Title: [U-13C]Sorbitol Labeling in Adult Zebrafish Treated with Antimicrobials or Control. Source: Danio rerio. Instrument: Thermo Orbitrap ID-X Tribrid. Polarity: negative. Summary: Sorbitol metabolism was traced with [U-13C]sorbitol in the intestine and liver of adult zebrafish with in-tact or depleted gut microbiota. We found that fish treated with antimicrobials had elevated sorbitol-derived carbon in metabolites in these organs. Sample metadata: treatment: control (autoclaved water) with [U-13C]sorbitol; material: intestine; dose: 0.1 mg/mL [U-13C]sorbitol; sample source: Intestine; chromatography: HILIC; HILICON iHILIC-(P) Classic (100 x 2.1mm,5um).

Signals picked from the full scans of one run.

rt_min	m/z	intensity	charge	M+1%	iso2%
8.21	162.983	2.0e4	1	4	-
8.21	205.062	4.3e3	1	20	-
8.22	130.087	2.4e4	-	-	-
8.23	258.182	1.1e4	1	16	-
8.24	147.030	1.4e4	-	-	-
8.24	171.030	1.4e4	-	-	-
8.24	145.014	7.8e3	-	-	-
8.24	205.060	7.0e3	1	12	-
8.25	174.957	2.4e4	-	-	-
8.25	203.059	2.0e4	-	-	-
8.25	87.009	7.7e3	-	-	-
8.26	89.025	1.2e5	-	-	-
8.26	123.902	1.2e5	-	-	-
8.26	125.900	6.3e4	-	-	-
8.27	266.052	3.5e4	1	8	-
8.27	217.003	3.1e4	-	-	-
8.27	73.030	2.0e4	-	-	-
8.27	68.996	2.0e4	-	-	-
8.27	146.966	1.2e4	-	-	-
8.27	127.897	7.6e3	-	-	-
8.27	288.034	4.6e3	-	-	-
8.27	156.001	4.5e3	-	-	-
8.28	88.041	1.4e5	-	-	-
8.28	99.009	3.7e4	-	-	-
8.28	141.020	6.0e3	-	-	-
8.28	129.019	5.1e3	-	-	-
8.28	96.970	4.5e3	-	-	-
8.28	202.079	4.4e3	-	-	-
8.29	114.936	2.2e4	-	-	-
8.29	335.050	1.7e4	1	10	-
8.29	156.991	1.5e4	-	-	-
8.29	230.016	1.4e4	1	7	-
8.29	120.038	1.3e4	-	-	-
8.29	79.957	7.0e3	-	-	-
8.29	254.015	7.0e3	-	-	-
8.29	134.894	6.2e3	-	-	-
8.30	89.025	1.3e5	-	-	-
8.30	182.989	6.7e4	1	2	-
8.30	94.981	2.5e4	-	-	-
8.30	142.020	1.3e4	1	18	-
8.30	119.037	9.3e3	-	-	-
8.30	171.031	8.4e3	-	-	-
8.30	116.935	5.1e3	-	-	-
8.31	99.009	3.1e4	-	-	-
8.31	248.041	2.9e4	1	9	-
8.31	116.934	6.0e3	-	-	-
8.31	147.946	5.4e3	-	-	-
8.32	89.025	1.2e5	-	-	-
8.32	154.018	3.1e4	1	3	3
8.32	383.115	4.6e3	1	27	-
8.32	175.072	4.3e3	-	-	-
8.32	185.009	4.1e3	-	-	-
8.33	292.036	1.1e4	1	6	-
8.33	174.958	7.6e3	-	-	-
8.33	203.063	6.5e3	-	-	-
8.34	280.086	7.2e3	-	-	-
8.34	94.981	4.9e3	-	-	-
8.35	328.071	4.1e3	-	-	-
8.36	125.900	1.9e4	-	-	-
8.36	255.235	6.1e3	-	-	-
8.36	280.088	4.2e3	-	-	-
8.37	206.012	7.7e3	-	-	-
8.39	124.001	1.4e4	-	-	-
8.40	126.006	7.3e3	-	-	-
8.40	81.953	4.9e3	-	-	-
8.41	206.010	1.1e4	-	-	-
8.42	271.004	1.9e4	-	-	-
8.42	248.043	9.9e3	-	-	-
8.43	117.020	8.9e3	-	-	-
8.43	173.423	5.7e3	-	-	-
8.43	118.051	5.0e3	-	-	-
8.44	501.049	1.4e4	-	-	-
8.44	150.024	5.7e3	-	-	-
8.44	749.083	4.7e3	-	-	-
8.44	280.088	4.5e3	-	-	-
8.45	125.007	9.5e4	-	-	-
8.45	624.068	1.6e4	1	15	-
8.45	81.953	8.1e3	-	-	-
8.45	374.037	5.4e3	-	-	-
8.45	128.036	4.2e3	-	-	-
8.45	120.039	4.0e3	-	-	-
8.45	250.022	1.4e4	-	-	-
8.45	173.425	5.4e3	-	-	-
8.46	499.053	1.0e5	1	9	-
8.47	250.025	4.0e4	1	27	-
8.47	150.023	1.4e4	-	-	-
8.47	106.981	6.6e3	-	-	-
8.49	131.035	1.3e5	1	3	-
8.49	125.900	7.0e3	-	-	-
8.50	125.005	2.5e4	-	-	-
8.50	127.007	1.0e4	-	-	-
8.50	251.029	5.8e3	-	-	-
8.50	106.981	5.7e3	-	-	-
8.51	245.043	7.9e3	-	-	-
8.51	106.981	4.8e3	-	-	-
8.52	245.045	4.1e3	-	-	-
8.54	126.006	4.6e3	-	-	-
8.56	124.004	3.7e4	-	-	-
8.58	94.981	4.0e3	-	-	-
8.61	73.030	4.3e3	-	-	-
8.62	182.989	4.1e4	-	-	-
8.62	174.958	7.7e3	-	-	-
8.63	88.040	4.1e4	-	-	-
8.63	119.976	1.2e4	-	-	-
8.63	122.976	6.0e3	-	-	-
8.63	142.021	4.1e3	-	-	-
8.64	89.025	1.1e5	-	-	-
8.65	102.056	1.3e4	-	-	-
8.65	124.991	5.5e3	-	-	-
8.67	236.077	4.9e3	-	-	-
8.67	101.025	4.3e3	-	-	-
8.68	89.025	1.2e5	-	-	-
8.68	119.037	1.3e4	-	-	-
8.68	88.004	4.2e3	-	-	-
8.69	132.868	8.7e3	-	-	-
8.69	127.015	5.6e3	-	-	-
8.70	127.051	5.1e3	-	-	-
8.71	130.087	2.7e4	-	-	-
8.71	162.982	2.3e4	-	-	-
8.71	114.936	2.0e4	-	-	-
8.71	154.064	4.4e3	-	-	-
8.72	191.067	1.8e4	1	6	-
8.73	89.025	1.2e5	-	-	-
8.73	125.900	5.0e4	-	-	-
8.73	146.966	9.6e3	-	-	-
8.74	134.866	4.6e3	-	-	-
8.74	208.985	4.5e3	-	-	-
8.75	87.009	7.6e3	-	-	-
8.75	112.999	5.5e3	-	-	-
8.76	125.900	4.6e4	-	-	-
8.76	109.041	6.0e3	-	-	-
8.76	173.093	5.0e3	-	-	-
8.77	106.042	4.4e3	-	-	-
8.78	145.065	4.3e4	-	-	-
8.78	116.072	1.7e4	-	-	-
8.78	365.135	7.5e3	-	-	-
8.78	292.058	5.1e3	-	-	-
8.78	208.057	4.8e3	-	-	-
8.79	125.900	4.2e4	-	-	-
8.79	88.041	1.1e4	-	-	-
8.79	466.124	8.7e3	1	20	-
8.80	146.059	1.4e4	-	-	-
8.80	347.103	9.6e3	-	-	-
8.80	165.042	4.2e3	-	-	-
8.82	120.039	5.4e3	-	-	-
8.83	128.036	5.5e4	1	3	-
8.83	291.131	9.4e3	1	14	-
8.83	109.041	7.9e3	-	-	-
8.84	165.040	9.8e3	-	-	-
8.84	211.001	4.1e3	-	-	-
8.84	157.125	4.0e3	-	-	-
8.85	89.025	1.0e5	-	-	-
8.85	313.113	7.4e3	-	-	-
8.85	227.067	6.3e3	-	-	-
8.85	116.935	4.3e3	-	-	-
8.86	487.179	3.2e4	1	16	-
8.88	227.065	1.0e4	-	-	-
8.88	240.118	9.6e3	-	-	-
8.88	87.009	8.0e3	-	-	-
8.88	293.178	6.1e3	-	-	-
8.88	581.232	4.3e3	1	23	-
8.89	87.045	4.8e4	1	2	-
8.89	114.937	8.5e3	-	-	-
8.90	74.026	4.0e3	-	-	-
8.91	104.035	6.0e3	-	-	-
8.91	113.024	4.4e3	-	-	-
8.92	283.266	5.0e3	1	21	-
8.93	89.025	1.2e5	-	-	-
8.93	404.105	4.7e4	-	-	-
8.93	146.025	5.5e3	-	-	-
8.94	162.982	2.7e4	-	-	-
8.94	221.068	4.3e3	-	-	-
8.94	244.166	4.0e3	-	-	-
8.95	146.046	4.2e4	-	-	-
8.95	141.014	4.4e3	-	-	-
8.96	87.009	1.1e4	-	-	-
8.96	309.102	8.8e3	-	-	-
8.97	83.025	1.3e4	-	-	-
8.97	127.897	1.0e4	-	-	-
8.97	243.011	4.3e3	-	-	-
8.98	89.025	1.4e5	-	-	-
8.98	123.902	1.3e5	-	-	-
8.99	201.027	4.4e3	-	-	-
9.00	320.092	4.5e4	1	9	3
9.00	157.123	1.6e4	1	10	-
9.00	226.996	4.1e3	-	-	-
9.01	155.002	1.5e5	-	-	-
9.01	242.051	5.4e3	-	-	-
9.02	245.114	4.2e3	-	-	-
9.03	239.077	3.2e4	1	5	-
9.03	68.996	3.1e4	-	-	-
9.03	113.036	3.1e4	-	-	-
9.04	156.991	2.2e4	-	-	-
9.04	74.025	1.2e4	-	-	-
9.04	106.041	8.1e3	-	-	-
9.05	78.959	5.1e3	-	-	-
9.06	89.025	1.3e5	-	-	-
9.08	141.020	7.4e3	-	-	-
9.09	200.050	2.1e4	1	6	7
9.09	473.163	7.0e3	1	20	-
9.09	214.048	5.5e3	-	-	-
9.10	175.027	5.7e3	-	-	-
9.11	113.036	1.1e5	1	1	-
9.11	114.936	5.6e4	-	-	-
9.11	114.020	3.6e4	1	2	-
9.11	116.934	1.6e4	-	-	-
9.11	95.025	6.8e3	-	-	-
9.11	174.077	5.0e3	-	-	-
9.12	175.029	1.2e4	-	-	-
9.12	112.052	9.6e3	-	-	-
9.12	213.049	5.6e3	-	-	-
9.14	89.025	1.2e5	-	-	-
9.14	131.050	5.3e3	-	-	-
9.15	87.009	1.8e4	-	-	-
9.15	359.169	1.0e4	-	-	-
9.16	238.020	2.0e4	-	-	-
9.16	95.025	4.1e3	-	-	-
9.17	115.004	1.4e4	-	-	-
9.17	148.061	4.6e3	-	-	-
9.17	243.011	4.1e3	-	-	-
9.19	74.025	8.6e4	-	-	-
9.19	175.030	9.0e3	-	-	-
9.19	175.021	7.3e3	-	-	-
9.20	123.902	1.3e5	-	-	-
9.20	175.021	7.9e3	-	-	-
9.20	141.014	4.7e3	-	-	-
9.20	201.027	4.0e3	-	-	-
9.21	371.083	4.0e3	-	-	-
9.22	74.025	1.0e5	-	-	-
9.22	193.035	6.5e3	-	-	-
9.23	78.959	8.5e4	-	-	-
9.23	186.038	6.7e3	-	-	-
9.24	74.025	1.0e5	-	-	-
9.24	125.900	6.2e4	-	-	-
9.24	288.120	9.5e3	1	14	-
9.25	101.024	1.7e4	-	-	-
9.25	346.056	8.4e3	1	13	-
9.27	446.152	2.2e4	1	16	5
9.27	254.015	1.7e4	1	8	-
9.27	537.168	8.1e3	1	27	-
9.27	196.054	7.2e3	-	-	-
9.27	379.083	5.8e3	1	13	-
9.27	453.102	5.8e3	-	-	-
9.28	221.066	1.4e4	-	-	-
9.28	143.035	1.0e4	-	-	-
9.28	263.077	4.1e3	-	-	-
9.30	78.959	1.1e5	-	-	-
9.30	281.088	6.4e3	1	15	-
9.31	110.985	1.5e5	-	-	-
9.31	101.024	2.2e4	-	-	-
9.32	89.025	1.4e5	-	-	-
9.33	402.134	2.7e4	1	17	-
9.34	404.105	1.1e5	1	8	2
9.34	377.086	2.0e4	1	12	-
9.34	161.056	4.9e3	-	-	-
9.34	423.112	4.3e3	-	-	-
9.35	78.959	1.1e5	-	-	-
9.35	73.030	3.3e4	-	-	-
9.36	101.024	2.1e4	1	5	-
9.36	147.946	7.5e3	-	-	-
9.36	115.040	4.9e3	-	-	-
9.37	89.025	1.4e5	1	1	-
9.37	78.959	7.9e4	-	-	-
9.37	121.031	4.0e3	-	-	-
9.38	141.013	4.2e3	-	-	-
9.39	89.025	1.4e5	-	-	-
9.39	68.996	3.4e4	-	-	-
9.39	112.052	1.3e4	-	-	-
9.39	248.973	6.8e3	-	-	-
9.40	302.136	4.0e4	1	10	-
9.40	162.982	3.2e4	-	-	-
9.40	103.040	3.0e4	-	-	-
9.40	141.020	9.1e3	-	-	-
9.40	156.001	4.0e3	-	-	-
9.41	83.025	1.4e4	-	-	-
9.42	146.966	3.3e4	-	-	-
9.42	132.868	6.4e3	-	-	-
9.43	114.936	2.5e4	-	-	-
9.43	143.107	4.0e3	-	-	-
9.44	88.004	5.4e3	-	-	-
9.44	121.031	4.8e3	-	-	-
9.45	89.024	1.4e5	-	-	-
9.48	89.025	1.2e5	-	-	-
9.48	237.084	1.7e4	-	-	-
9.49	75.009	6.8e3	-	-	-
9.49	106.041	5.7e3	-	-	-
9.50	195.051	1.1e5	-	-	-
9.50	349.184	5.4e3	-	-	-
9.51	286.060	2.6e4	-	-	-
9.51	256.091	7.4e3	-	-	-
9.51	210.065	4.9e3	-	-	-
9.53	174.093	4.0e3	-	-	-
9.54	129.019	5.8e4	-	-	-
9.54	85.029	1.0e4	-	-	-
9.54	205.035	7.2e3	1	15	-
9.55	89.024	1.2e5	-	-	-
9.55	159.066	4.8e3	-	-	-
9.56	214.052	4.3e3	-	-	-
9.57	124.007	1.8e4	-	-	-
9.57	215.032	1.8e4	1	7	29
9.57	245.114	8.6e3	1	13	-
9.57	99.020	4.5e3	-	-	-
9.58	242.051	1.4e4	-	-	-
9.58	78.959	7.4e3	-	-	-
9.59	114.936	2.5e4	-	-	-
9.59	180.059	8.8e3	1	15	-
9.59	296.051	5.3e3	-	-	-
9.60	155.002	1.3e5	-	-	-
9.60	117.019	5.9e4	-	-	-
9.60	99.006	5.9e3	-	-	-
9.60	135.030	5.2e3	-	-	-
9.61	94.981	5.2e4	-	-	-
9.61	96.970	1.2e4	-	-	-
9.61	159.030	9.7e3	-	-	-
9.61	101.061	5.5e3	-	-	-
9.63	267.072	2.4e4	1	6	-
9.63	286.104	1.2e4	1	15	-
9.67	243.009	7.6e3	-	-	-
9.68	428.059	1.3e4	1	16	-
9.68	188.067	5.9e3	-	-	-
9.68	368.038	5.8e3	-	-	-
9.68	101.025	5.1e3	-	-	-
9.68	409.051	4.8e3	-	-	-
9.69	118.051	8.7e3	-	-	-
9.69	249.055	8.1e3	1	14	-
9.69	115.040	6.4e3	-	-	-
9.70	120.038	2.3e4	-	-	-
9.70	119.037	1.5e4	-	-	-
9.70	158.046	7.5e3	-	-	-
9.72	347.054	7.5e3	-	-	-
9.73	270.101	6.2e3	-	-	-
9.74	89.025	1.3e5	-	-	-
9.74	141.020	1.3e4	-	-	-
9.75	96.970	9.9e3	-	-	-
9.75	121.031	4.2e3	-	-	-
9.76	182.989	9.5e4	-	-	-
9.76	217.003	4.3e4	-	-	-
9.76	156.991	2.7e4	-	-	-
9.76	157.123	1.6e4	-	-	-
9.76	129.056	6.0e3	-	-	-
9.76	151.043	4.1e3	-	-	-
9.77	174.957	1.0e5	1	1	-
9.77	162.982	3.5e4	1	3	-
9.77	191.019	1.9e4	1	6	-
9.77	182.013	1.1e4	-	-	-
9.77	209.030	5.5e3	-	-	-
9.77	124.040	4.4e3	-	-	-
9.77	121.039	4.1e3	-	-	-
9.78	147.030	5.3e4	-	-	-
9.78	114.936	3.0e4	-	-	-
9.78	103.040	3.0e4	-	-	-
9.78	111.020	4.7e3	-	-	-
9.79	125.900	6.5e4	1	1	-
9.79	255.233	2.7e4	1	14	-
9.80	142.020	2.5e4	-	-	-
9.80	293.176	1.2e4	-	-	-
9.80	283.264	9.0e3	-	-	-
9.80	202.079	8.2e3	-	-	-
9.81	89.025	1.3e5	1	1	-
9.81	123.902	1.3e5	-	-	-
9.81	94.981	4.2e4	-	-	-
9.81	130.087	3.5e4	-	-	-
9.82	201.025	8.0e3	-	-	-
9.83	120.038	1.8e4	-	-	-
9.84	286.060	3.4e4	1	7	9
9.84	306.060	4.0e3	-	-	-
9.85	96.970	4.1e3	-	-	-
9.86	120.038	1.9e4	-	-	-
9.86	246.145	6.0e3	1	14	-
9.86	272.090	5.4e3	-	-	-
9.87	328.059	4.1e4	-	-	-
9.87	145.050	9.7e3	-	-	-
9.87	309.075	7.6e3	1	16	-
9.87	272.088	7.6e3	1	10	-
9.87	572.080	7.1e3	-	-	-
9.87	180.030	6.6e3	-	-	-
9.87	198.053	4.8e3	-	-	-
9.87	76.519	4.3e3	-	-	-
9.87	102.057	4.3e3	-	-	-
9.88	264.054	1.1e4	1	11	-
9.88	613.161	9.5e3	1	28	-
9.89	118.993	4.3e3	-	-	-
9.90	76.520	5.6e3	-	-	-
9.91	306.068	2.0e4	-	-	-
9.92	489.143	1.9e4	1	18	4
9.92	116.035	4.3e3	-	-	-
9.93	306.092	6.8e3	-	-	-
9.94	306.089	1.9e4	-	-	-
9.94	308.083	1.0e4	-	-	-
9.94	191.021	5.1e3	-	-	-
9.95	324.083	4.3e3	-	-	-
9.96	122.985	8.4e3	-	-	-
9.97	425.147	1.9e4	1	15	-
9.97	162.984	5.9e3	-	-	-
9.97	112.988	5.3e3	-	-	-
9.97	218.035	4.8e3	-	-	-
9.98	169.047	2.3e4	1	18	-
9.98	175.047	5.7e3	-	-	-
9.99	78.959	1.2e5	-	-	-
10.00	103.041	4.6e3	-	-	-
